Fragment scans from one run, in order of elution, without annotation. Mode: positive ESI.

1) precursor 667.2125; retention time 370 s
Ion at 337.1035, int. 999
Ion at 373.2245, int. 331
Ion at 338.1065, int. 190
Ion at 355.2154, int. 115
Ion at 391.2350, int. 102
Ion at 233.0774, int. 54
Ion at 374.2260, int. 50
Ion at 353.0965, int. 40
Ion at 339.2516, int. 37
Ion at 371.2104, int. 36

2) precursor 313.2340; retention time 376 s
Ion at 149.0589, int. 999
Ion at 105.0334, int. 484
Ion at 313.2344, int. 118
Ion at 150.0625, int. 69
Ion at 106.0364, int. 27
Ion at 293.2133, int. 24

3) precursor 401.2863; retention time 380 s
Ion at 401.2866, int. 999
Ion at 345.1410, int. 65
Ion at 149.0578, int. 55
Ion at 105.0314, int. 34
Ion at 156.0805, int. 29
Ion at 215.0246, int. 26
Ion at 123.0790, int. 26
Ion at 346.1463, int. 25
Ion at 255.1179, int. 21
Ion at 311.1840, int. 21

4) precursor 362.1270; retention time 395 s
Ion at 105.0336, int. 999
Ion at 163.0744, int. 644
Ion at 106.0382, int. 66
Ion at 197.0105, int. 61
Ion at 179.0009, int. 53
Ion at 164.0776, int. 53
Ion at 215.0228, int. 41
Ion at 160.9917, int. 39
Ion at 123.0796, int. 26
Ion at 109.0998, int. 23

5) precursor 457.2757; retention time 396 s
Ion at 457.2745, int. 999
Ion at 163.0747, int. 31
Ion at 215.0206, int. 29
Ion at 105.0323, int. 26
Ion at 123.0421, int. 23
Ion at 247.1297, int. 22
Ion at 189.0442, int. 19
Ion at 175.0269, int. 18
Ion at 313.1634, int. 17
Ion at 149.0576, int. 16

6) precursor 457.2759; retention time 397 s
Ion at 457.2762, int. 999
Ion at 454.1889, int. 61
Ion at 455.1930, int. 25
Ion at 215.0227, int. 20
Ion at 123.0790, int. 19
Ion at 157.0189, int. 15
Ion at 313.1598, int. 15
Ion at 105.0359, int. 14
Ion at 95.0868, int. 13
Ion at 123.0401, int. 12

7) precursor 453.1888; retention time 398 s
Ion at 453.1886, int. 999
Ion at 105.0335, int. 112
Ion at 155.0680, int. 70
Ion at 331.1539, int. 58
Ion at 285.0656, int. 40
Ion at 209.1123, int. 36
Ion at 157.0162, int. 35
Ion at 171.0355, int. 35
Ion at 175.0280, int. 34
Ion at 123.0396, int. 33

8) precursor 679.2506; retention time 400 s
Ion at 365.1351, int. 999
Ion at 337.1035, int. 500
Ion at 366.1379, int. 263
Ion at 338.1072, int. 110
Ion at 337.2030, int. 87
Ion at 355.2143, int. 34
Ion at 367.1426, int. 31
Ion at 335.2171, int. 30
Ion at 319.1959, int. 26
Ion at 676.4016, int. 25

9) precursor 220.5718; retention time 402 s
Ion at 105.0327, int. 999
Ion at 197.0117, int. 695
Ion at 215.0214, int. 680
Ion at 179.0009, int. 438
Ion at 160.9899, int. 414
Ion at 77.0393, int. 128
Ion at 147.9830, int. 90
Ion at 184.0048, int. 88
Ion at 95.0493, int. 88
Ion at 180.0037, int. 87

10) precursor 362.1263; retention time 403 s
Ion at 105.0332, int. 999
Ion at 163.0746, int. 680
Ion at 215.0223, int. 103
Ion at 197.0117, int. 94
Ion at 179.0008, int. 76
Ion at 106.0366, int. 69
Ion at 160.9903, int. 66
Ion at 164.0776, int. 65
Ion at 243.0978, int. 21

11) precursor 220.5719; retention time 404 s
Ion at 105.0330, int. 999
Ion at 215.0221, int. 664
Ion at 197.0115, int. 647
Ion at 179.0010, int. 626
Ion at 160.9908, int. 435
Ion at 165.9920, int. 111
Ion at 95.0487, int. 107
Ion at 77.0394, int. 101
Ion at 184.0016, int. 67
Ion at 106.0348, int. 66

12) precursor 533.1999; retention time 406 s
Ion at 163.0746, int. 999
Ion at 503.1363, int. 794
Ion at 105.0332, int. 786
Ion at 399.1107, int. 515
Ion at 362.1258, int. 462
Ion at 521.1468, int. 326
Ion at 504.1401, int. 267
Ion at 301.1086, int. 229
Ion at 381.1009, int. 217
Ion at 400.1133, int. 144

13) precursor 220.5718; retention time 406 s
Ion at 105.0331, int. 999
Ion at 197.0110, int. 674
Ion at 215.0223, int. 633
Ion at 160.9899, int. 614
Ion at 179.0005, int. 593
Ion at 77.0387, int. 146
Ion at 184.0020, int. 123
Ion at 95.0483, int. 89
Ion at 147.9819, int. 80
Ion at 165.9955, int. 67

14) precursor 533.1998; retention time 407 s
Ion at 105.0332, int. 999
Ion at 163.0747, int. 973
Ion at 503.1364, int. 703
Ion at 399.1106, int. 498
Ion at 362.1264, int. 401
Ion at 521.1469, int. 282
Ion at 504.1410, int. 225
Ion at 381.1007, int. 193
Ion at 301.1077, int. 186
Ion at 215.0216, int. 154

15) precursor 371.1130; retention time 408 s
Ion at 105.0333, int. 999
Ion at 163.0756, int. 374
Ion at 178.9984, int. 81
Ion at 197.0090, int. 77
Ion at 123.0820, int. 66
Ion at 121.1002, int. 60
Ion at 209.0755, int. 58
Ion at 106.0360, int. 54
Ion at 164.0787, int. 50

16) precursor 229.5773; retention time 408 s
Ion at 105.0330, int. 999
Ion at 215.0222, int. 789
Ion at 197.0117, int. 645
Ion at 179.0019, int. 547
Ion at 160.9906, int. 490
Ion at 184.0030, int. 123
Ion at 77.0391, int. 110
Ion at 165.9938, int. 101
Ion at 147.9840, int. 76
Ion at 211.0266, int. 52

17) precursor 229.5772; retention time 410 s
Ion at 215.0219, int. 999
Ion at 105.0333, int. 922
Ion at 197.0110, int. 769
Ion at 179.0010, int. 564
Ion at 160.9906, int. 432
Ion at 77.0386, int. 127
Ion at 184.0033, int. 107
Ion at 202.0167, int. 87
Ion at 95.0491, int. 59
Ion at 175.0280, int. 56

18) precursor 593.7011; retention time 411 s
Ion at 133.0872, int. 999
Ion at 365.1398, int. 897
Ion at 89.0613, int. 767
Ion at 451.2357, int. 739
Ion at 177.1132, int. 661
Ion at 247.2088, int. 596
Ion at 121.0663, int. 522
Ion at 407.2076, int. 517
Ion at 144.0773, int. 489
Ion at 495.2630, int. 487

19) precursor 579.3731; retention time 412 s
Ion at 89.0627, int. 999
Ion at 133.0891, int. 766
Ion at 451.2424, int. 675
Ion at 121.0680, int. 547
Ion at 247.2126, int. 426
Ion at 407.2130, int. 406
Ion at 365.1461, int. 406
Ion at 177.1175, int. 401
Ion at 495.2713, int. 340
Ion at 144.0814, int. 265

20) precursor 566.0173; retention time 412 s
Ion at 564.0058, int. 999
Ion at 566.0116, int. 986
Ion at 564.3409, int. 934
Ion at 133.0888, int. 530
Ion at 89.0625, int. 308
Ion at 451.2415, int. 276
Ion at 247.2115, int. 253
Ion at 121.0675, int. 249
Ion at 177.1165, int. 243
Ion at 407.2135, int. 222

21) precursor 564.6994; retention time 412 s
Ion at 133.0891, int. 999
Ion at 561.4147, int. 968
Ion at 89.0625, int. 786
Ion at 121.0679, int. 683
Ion at 451.2431, int. 683
Ion at 177.1165, int. 614
Ion at 407.2146, int. 562
Ion at 495.2701, int. 508
Ion at 247.2098, int. 449
Ion at 562.4156, int. 397

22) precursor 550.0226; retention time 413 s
Ion at 547.3958, int. 999
Ion at 133.0889, int. 519
Ion at 451.2413, int. 387
Ion at 89.0620, int. 379
Ion at 548.4000, int. 353
Ion at 121.0675, int. 348
Ion at 247.2127, int. 305
Ion at 177.1165, int. 288
Ion at 495.2750, int. 254
Ion at 407.2126, int. 212

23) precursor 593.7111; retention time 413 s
Ion at 591.4243, int. 999
Ion at 365.1456, int. 360
Ion at 133.0890, int. 296
Ion at 89.0620, int. 191
Ion at 121.0668, int. 180
Ion at 247.2112, int. 158
Ion at 177.1158, int. 126
Ion at 407.2161, int. 118
Ion at 144.0816, int. 103
Ion at 451.2389, int. 94

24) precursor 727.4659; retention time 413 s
Ion at 727.4590, int. 999
Ion at 133.0900, int. 104
Ion at 247.2132, int. 69
Ion at 89.0628, int. 63
Ion at 724.4487, int. 56
Ion at 177.1174, int. 51
Ion at 291.2405, int. 49
Ion at 724.9519, int. 47
Ion at 121.0690, int. 34
Ion at 451.2449, int. 33

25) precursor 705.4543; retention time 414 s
Ion at 705.4444, int. 999
Ion at 365.1479, int. 928
Ion at 366.1514, int. 196
Ion at 133.0903, int. 98
Ion at 702.4369, int. 67
Ion at 702.9370, int. 61
Ion at 89.0628, int. 56
Ion at 247.2132, int. 53
Ion at 177.1173, int. 48
Ion at 291.2410, int. 48

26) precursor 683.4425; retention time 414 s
Ion at 133.0898, int. 999
Ion at 680.4222, int. 740
Ion at 247.2135, int. 598
Ion at 680.9243, int. 587
Ion at 89.0628, int. 545
Ion at 177.1177, int. 495
Ion at 291.2416, int. 459
Ion at 365.1469, int. 345
Ion at 121.0686, int. 315
Ion at 366.1513, int. 313

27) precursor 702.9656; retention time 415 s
Ion at 365.1476, int. 999
Ion at 133.0902, int. 356
Ion at 247.2135, int. 251
Ion at 291.2411, int. 209
Ion at 89.0628, int. 208
Ion at 177.1176, int. 191
Ion at 366.1507, int. 122
Ion at 451.2446, int. 98
Ion at 121.0683, int. 96
Ion at 166.0952, int. 87

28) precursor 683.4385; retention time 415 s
Ion at 683.4335, int. 999
Ion at 133.0904, int. 93
Ion at 680.4252, int. 77
Ion at 89.0630, int. 58
Ion at 680.9273, int. 55
Ion at 247.2141, int. 54
Ion at 177.1184, int. 49
Ion at 291.2417, int. 36
Ion at 451.2463, int. 29
Ion at 681.4280, int. 28

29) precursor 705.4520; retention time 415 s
Ion at 705.4476, int. 999
Ion at 365.1494, int. 273
Ion at 702.4379, int. 70
Ion at 133.0905, int. 63
Ion at 366.1524, int. 60
Ion at 247.2139, int. 56
Ion at 89.0631, int. 53
Ion at 702.9396, int. 49
Ion at 177.1178, int. 47
Ion at 291.2426, int. 38

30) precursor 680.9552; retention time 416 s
Ion at 365.1493, int. 999
Ion at 133.0908, int. 605
Ion at 247.2142, int. 445
Ion at 89.0630, int. 401
Ion at 337.1165, int. 355
Ion at 177.1181, int. 340
Ion at 291.2418, int. 289
Ion at 121.0687, int. 278
Ion at 366.1516, int. 203
Ion at 144.0817, int. 201

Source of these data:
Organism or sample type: Homo sapiens
MS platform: maXis
Method: C18 RP-UHPLC, positive mode, Bruker maXis
Clinical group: preterm infant
Material: infant stool
Project: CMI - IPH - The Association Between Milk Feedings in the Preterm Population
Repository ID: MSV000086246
